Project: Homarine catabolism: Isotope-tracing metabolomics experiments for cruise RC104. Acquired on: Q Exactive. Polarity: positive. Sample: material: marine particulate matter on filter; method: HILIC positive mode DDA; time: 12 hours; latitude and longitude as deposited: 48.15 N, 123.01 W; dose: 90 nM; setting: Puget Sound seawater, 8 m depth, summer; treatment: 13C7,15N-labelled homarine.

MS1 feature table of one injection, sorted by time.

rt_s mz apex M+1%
1379 91.0296 9.4e3 -
1381 224.9872 1.0e4 -
1381 228.0187 8.0e3 -
1381 197.9948 7.8e3 -
1381 163.5245 7.2e3 -
1382 648.8844 1.3e4 -
1382 208.9670 8.1e3 -
1382 152.0360 7.5e3 -
1382 664.8622 6.5e3 -
1383 126.0349 1.6e4 -
1383 123.0156 1.3e4 -
1383 274.9979 9.8e3 -
1385 542.9399 1.8e4 -
1385 416.9776 1.4e4 -
1385 169.0470 1.2e4 -
1385 188.9232 1.1e4 -
1385 194.0774 8.0e3 -
1385 308.9569 7.6e3 -
1385 224.0549 6.8e3 -
1386 232.9836 3.3e4 -
1386 268.9770 1.2e4 -
1386 115.0593 1.1e4 -
1386 166.0734 1.0e4 -
1386 201.0012 1.0e4 -
1386 240.9855 1.0e4 -
1387 329.9639 1.6e4 -
1387 498.9147 1.5e4 -
1387 183.0322 1.4e4 -
1387 123.0655 1.3e4 -
1387 279.1587 1.1e4 -
1387 88.0891 1.0e4 -
1387 214.9018 8.8e3 -
1389 233.9803 3.5e4 -
1389 185.0259 2.1e4 -
1389 307.9560 1.8e4 -
1389 226.0342 8.7e3 -
1389 603.8934 8.5e3 -
1389 255.9621 8.0e3 -
1389 71.0297 6.8e3 -
1389 153.0328 6.8e3 -
1390 224.0366 2.7e4 -
1390 414.9802 2.7e4 -
1390 397.9706 2.0e4 -
1390 123.0150 1.3e4 -
1390 81.5211 1.2e4 -
1390 185.0575 1.1e4 -
1390 242.9955 1.1e4 -
1390 170.0963 7.3e3 -
1390 249.9805 7.2e3 -
1391 156.1495 2.9e4 -
1391 647.8833 1.5e4 -
1391 558.9174 1.3e4 -
1391 140.0167 1.3e4 -
1391 167.0613 1.1e4 -
1391 123.0551 9.2e3 -
1391 747.8299 8.7e3 -
1391 454.9602 8.3e3 -
1393 496.9171 2.6e4 -
1393 502.9144 1.9e4 -
1393 279.0010 1.8e4 -
1393 663.8609 1.7e4 -
1393 134.9634 9.0e3 -
1393 605.8916 8.9e3 -
1393 370.9907 8.6e3 -
1393 140.0818 6.8e3 -
1394 352.9799 2.5e4 -
1394 165.0508 1.5e4 -
1394 97.0845 1.4e4 -
1394 127.0173 1.4e4 -
1394 259.0205 1.1e4 -
1394 315.0033 1.1e4 -
1394 149.0597 9.2e3 -
1394 128.0194 8.8e3 -
1394 256.9755 8.5e3 -
1394 175.0535 7.5e3 -
1394 202.0047 7.0e3 -
1395 396.9698 3.6e4 -
1395 142.0018 2.1e4 -
1395 254.9987 1.5e4 -
1395 132.1019 1.3e4 -
1395 308.9901 1.2e4 -
1395 257.9620 9.7e3 -
1395 101.0382 8.2e3 -
1395 74.0330 7.6e3 -
1397 517.8909 1.8e4 -
1397 398.9672 1.6e4 -
1397 319.1144 1.6e4 -
1397 497.9181 1.2e4 -
1397 330.9751 9.5e3 -
1397 243.0312 9.0e3 -
1398 247.9603 3.1e4 -
1398 159.0303 2.8e4 -
1398 77.0392 2.3e4 -
1398 208.9669 1.5e4 -
1398 498.9500 1.4e4 -
1398 353.9809 1.1e4 -
1398 354.9774 9.9e3 -
1398 473.9009 8.4e3 -
1398 152.0359 7.2e3 -
1400 67.0423 2.4e4 -
1400 300.9654 1.3e4 -
1400 240.0141 1.2e4 -
1400 286.9853 1.1e4 -
1400 241.0099 1.1e4 -
1400 500.9475 9.6e3 -
1400 117.1389 9.5e3 -
1400 181.9943 8.6e3 -
1400 470.9380 7.8e3 -
1401 270.0109 2.5e4 -
1401 201.0299 1.7e4 -
1401 503.9108 1.5e4 49
1401 544.9376 1.3e4 -
1401 116.9885 1.2e4 -
1401 361.9190 1.2e4 -
1401 253.9521 1.2e4 -
1401 208.1908 1.0e4 -
1401 749.8297 8.9e3 -
1401 274.9977 7.7e3 -
1403 436.3419 2.4e4 -
1403 95.0476 2.3e4 -
1403 123.3944 1.5e4 -
1403 214.9020 1.1e4 -
1403 197.9719 9.2e3 -
1403 123.1123 8.7e3 -
1403 273.9396 8.3e3 -
1403 283.9538 8.3e3 -
1403 159.1128 6.6e3 -
1404 501.9134 2.5e4 -
1404 331.0105 1.7e4 -
1404 106.0379 1.1e4 -
1404 285.9742 1.0e4 -
1404 184.0317 9.3e3 -
1404 142.0644 9.2e3 -
1404 233.1223 8.0e3 -
1405 182.0340 3.2e4 -
1405 142.0480 3.0e4 -
1405 99.9710 2.7e4 -
1405 141.1385 2.2e4 -
1405 203.0065 1.6e4 -
1405 112.0998 1.3e4 -
1405 226.0341 9.6e3 -
1405 241.0224 9.3e3 -
1407 184.0749 2.2e4 -
1407 141.0050 2.1e4 -
1407 130.1590 9.4e3 -
1407 225.9839 9.4e3 -
1407 122.6890 8.9e3 -
1407 73.0781 7.1e3 -
1408 198.0094 3.8e4 -
1408 186.1852 1.2e4 -
1408 141.0064 1.1e4 -
1409 104.0494 1.6e4 -
1409 168.0502 1.6e4 -
1411 140.0668 3.8e4 -
1411 345.9415 2.1e4 -
1411 167.0432 1.7e4 -
1411 232.1157 1.2e4 -
1411 132.1020 1.1e4 -
1411 88.0892 8.9e3 -
1411 186.0542 8.8e3 -
1412 118.1228 1.4e4 -
1412 194.0774 1.2e4 -
1412 415.9813 1.2e4 -
1412 243.0163 9.3e3 -
1412 664.8626 9.0e3 -
1414 143.0550 3.8e4 -
1414 145.0276 3.4e4 -
1414 183.0807 1.6e4 -
1414 98.9888 1.1e4 -
1414 241.9988 1.1e4 -
1414 202.0046 1.0e4 -
1414 138.9688 1.0e4 -
1414 439.9939 9.5e3 -
1414 144.0334 8.7e3 -
1415 203.9933 2.8e4 -
1415 180.0728 1.8e4 -
1415 102.0134 1.7e4 -
1415 102.0289 1.5e4 -
1415 237.0008 1.0e4 -
1415 159.9747 1.0e4 -
1415 74.0330 8.6e3 -
1415 279.1589 6.9e3 -
1416 159.0303 2.7e4 -
1416 105.0446 1.8e4 -
1416 198.0117 1.4e4 -
1416 126.0204 1.1e4 -
1416 148.9434 9.5e3 -
1416 519.8884 8.6e3 -
1416 123.1169 7.9e3 -
1416 180.9975 7.7e3 -
1418 216.0052 2.5e4 -
1418 279.0011 1.1e4 -
1418 274.9977 9.2e3 -
1418 200.0446 8.9e3 -
1418 214.0313 7.9e3 -
1419 271.0078 3.2e4 -
1419 140.0149 2.0e4 -
1419 257.9620 1.4e4 -
1419 89.0602 1.2e4 -
1419 157.1335 1.1e4 -
